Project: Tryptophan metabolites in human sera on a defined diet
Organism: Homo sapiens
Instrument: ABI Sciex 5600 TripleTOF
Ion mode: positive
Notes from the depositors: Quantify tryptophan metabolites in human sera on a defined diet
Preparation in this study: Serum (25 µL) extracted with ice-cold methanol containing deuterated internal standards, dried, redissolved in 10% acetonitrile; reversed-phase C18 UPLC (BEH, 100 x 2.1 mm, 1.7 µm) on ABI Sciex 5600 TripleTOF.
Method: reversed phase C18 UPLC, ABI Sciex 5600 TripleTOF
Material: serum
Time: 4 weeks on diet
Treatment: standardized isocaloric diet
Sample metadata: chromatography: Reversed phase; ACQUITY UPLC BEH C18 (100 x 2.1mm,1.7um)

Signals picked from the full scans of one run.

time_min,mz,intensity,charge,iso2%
10.01,210.136,1.9e2,-,-
10.01,123.128,1.7e2,-,-
10.01,93.076,1.3e2,-,-
10.01,177.074,1.2e2,-,-
10.01,141.005,1.2e2,-,-
10.01,228.223,1.1e2,-,-
10.01,101.069,8.4e1,-,-
10.01,79.059,6.8e1,-,-
10.01,219.160,6.2e1,-,-
10.04,135.129,6.4e2,-,-
10.04,223.193,6.0e2,-,-
10.04,355.216,3.4e2,-,-
10.04,181.141,2.1e2,-,-
10.04,209.103,1.7e2,-,-
10.04,163.128,1.7e2,-,-
10.04,211.154,1.4e2,-,-
10.04,85.001,9.8e1,-,-
10.04,104.079,5.3e1,-,-
10.08,329.231,7.7e2,-,-
10.08,98.969,7.4e2,-,-
10.08,413.316,6.5e2,-,-
10.08,80.055,4.8e2,-,-
10.08,205.108,3.8e2,-,-
10.08,124.098,3.3e2,-,-
10.08,223.158,3.3e2,-,-
10.08,156.982,3.2e2,-,-
10.08,136.125,3.0e2,-,-
10.08,97.975,2.6e2,-,-
10.08,123.110,2.6e2,-,-
10.08,336.168,2.4e2,-,-
10.08,101.972,2.2e2,-,-
10.08,141.002,2.2e2,-,-
10.08,218.132,2.0e2,-,-
10.08,393.345,1.8e2,-,-
10.08,144.080,1.7e2,-,-
10.08,255.261,1.6e2,-,-
10.08,195.140,1.6e2,-,-
10.08,158.170,1.4e2,-,-
10.08,147.128,1.3e2,-,-
10.08,239.262,1.2e2,-,-
10.08,351.219,1.1e2,-,-
10.08,105.079,1.0e2,-,-
10.08,107.960,8.9e1,-,-
10.08,166.105,8.6e1,-,-
10.08,198.171,7.5e1,-,-
10.08,182.981,6.6e1,-,-
10.12,69.049,2.2e2,-,-
10.12,353.321,2.2e2,-,-
10.12,225.983,6.1e1,-,-
10.16,375.281,2.6e2,-,-
10.16,227.158,2.5e2,-,-
10.16,167.089,1.9e2,-,-
10.16,305.189,1.7e2,-,-
10.16,234.011,1.5e2,-,-
10.16,157.099,1.5e2,-,-
10.16,171.163,1.3e2,-,-
10.16,102.962,1.2e2,-,-
10.16,275.920,1.2e2,-,-
10.16,135.057,1.2e2,-,-
10.16,263.152,1.1e2,-,-
10.16,207.123,1.1e2,-,-
10.20,355.252,3.7e2,-,-
10.20,181.103,8.5e1,-,-
10.20,158.098,6.8e1,-,-
10.24,477.363,5.8e2,-,-
10.24,194.138,3.2e2,-,-
10.24,172.150,2.7e2,-,-
10.24,251.158,2.1e2,-,-
10.24,183.122,2.1e2,-,-
10.24,145.065,1.9e2,-,-
10.24,84.952,1.6e2,-,-
10.24,274.122,1.1e2,-,-
10.24,125.977,9.9e1,-,-
10.27,350.271,6.5e2,1,-
10.27,310.270,1.6e2,-,-
10.27,307.186,1.5e2,-,-
10.27,367.215,1.2e2,-,-
10.27,371.359,1.1e2,-,-
10.27,188.075,1.0e2,-,-
10.27,345.227,1.0e2,-,-
10.27,223.117,7.8e1,-,-
10.27,199.188,5.9e1,-,-
10.27,184.904,5.2e1,-,-
10.31,144.996,1.6e2,-,-
10.35,273.199,6.4e2,-,-
10.35,69.998,3.1e2,-,-
10.35,293.170,2.3e2,-,-
10.35,223.155,2.0e2,-,-
10.35,276.264,1.6e2,-,-
10.35,67.033,9.6e1,-,-
10.35,225.282,9.0e1,-,-
10.35,201.096,7.5e1,-,-
10.35,351.346,6.3e1,-,-
10.39,330.302,6.0e2,-,-
10.39,271.184,3.3e2,-,-
10.39,220.205,2.9e2,-,-
10.39,291.193,2.1e2,-,-
10.39,158.016,1.9e2,-,-
10.39,317.247,1.8e2,-,-
10.39,235.123,1.7e2,-,-
10.39,256.190,1.5e2,-,-
10.39,243.149,1.3e2,-,-
10.39,249.175,1.1e2,-,-
10.39,111.054,1.1e2,-,-
10.39,133.942,8.3e1,-,-
10.39,186.006,7.4e1,-,-
10.43,161.148,7.8e2,-,-
10.43,95.093,3.1e2,-,-
10.43,129.066,2.3e2,-,-
10.47,122.107,6.7e2,-,-
10.47,217.129,5.4e2,-,-
10.47,219.198,4.4e2,-,-
10.47,151.089,4.2e2,-,-
10.47,186.976,3.9e2,-,-
10.47,97.970,3.9e2,-,-
10.47,99.977,3.4e2,-,-
10.47,133.113,3.1e2,-,-
10.47,140.082,3.0e2,-,-
10.47,366.270,2.8e2,-,-
10.47,308.250,2.8e2,-,-
10.47,381.238,2.7e2,-,-
10.47,239.157,2.7e2,-,-
10.47,137.145,2.7e2,-,-
10.47,94.973,2.6e2,-,-
10.47,222.172,2.5e2,-,-
10.47,395.377,2.4e2,-,-
10.47,102.100,2.3e2,-,-
10.47,171.098,2.2e2,-,-
10.47,313.131,2.2e2,-,-
10.47,163.128,2.1e2,-,-
10.47,265.171,1.8e2,-,-
10.47,353.358,1.8e2,-,-
10.47,99.958,1.7e2,-,-
10.47,97.072,1.7e2,-,-
10.47,115.949,1.7e2,-,-
10.47,355.152,1.5e2,-,-
10.47,167.934,1.5e2,-,-
10.47,123.109,1.5e2,-,-
10.47,215.113,1.3e2,-,-
10.47,144.116,1.1e2,-,-
10.47,169.139,9.1e1,-,-
10.50,253.169,3.5e2,-,-
10.50,235.195,3.1e2,-,-
10.50,55.012,3.1e2,-,-
10.50,301.185,1.5e2,-,-
10.50,341.197,1.1e2,-,-
10.50,129.081,1.0e2,-,-
10.58,261.139,5.7e2,-,-
10.58,377.205,3.0e2,-,-
10.58,241.279,1.9e2,-,-
10.58,163.092,1.2e2,-,-
10.58,128.083,9.2e1,-,-
10.58,123.127,8.2e1,-,-
10.62,126.975,4.7e2,-,-
10.62,100.964,4.6e2,-,-
10.62,300.178,3.9e2,-,-
10.62,110.969,2.5e2,-,-
10.62,234.116,2.4e2,-,-
10.62,268.134,2.1e2,-,-
10.62,85.947,1.8e2,-,-
10.62,155.016,1.6e2,-,-
10.62,141.105,1.5e2,-,-
10.62,199.115,1.4e2,-,-
10.62,183.157,1.3e2,-,-
10.62,195.157,1.2e2,-,-
10.62,166.101,7.8e1,-,-
10.66,279.190,5.9e2,-,-
10.66,321.205,2.3e2,-,-
10.66,239.189,1.7e2,-,-
10.66,302.174,1.6e2,-,-
10.66,323.184,1.2e2,-,-
10.66,233.140,1.1e2,-,-
10.66,425.269,1.1e2,-,-
10.66,167.123,8.1e1,-,-
10.66,170.136,7.1e1,-,-
10.70,299.173,3.5e2,-,-
10.70,157.099,8.2e1,-,-
10.73,172.151,4.3e2,-,-
10.73,248.190,3.8e2,-,-
10.73,306.240,3.0e2,-,-
10.73,155.122,3.0e2,-,-
10.73,210.132,1.7e2,-,-
10.73,209.175,1.3e2,-,-
10.73,197.137,1.3e2,-,-
10.73,337.200,1.2e2,-,-
10.73,195.125,9.2e1,-,-
10.73,245.105,7.0e1,-,-
10.81,153.106,5.9e2,-,-
10.81,143.120,3.8e2,-,-
10.93,267.189,2.4e2,-,-
10.93,94.973,1.6e2,-,-
10.93,167.090,1.1e2,-,-
10.93,115.102,8.1e1,-,-
11.00,367.341,6.1e2,-,-
11.00,329.236,4.4e2,-,-
11.00,373.265,3.2e2,-,-
11.00,395.219,2.1e2,-,-
11.00,339.310,1.3e2,-,-
11.00,255.186,1.1e2,-,-
11.00,188.073,9.5e1,-,-
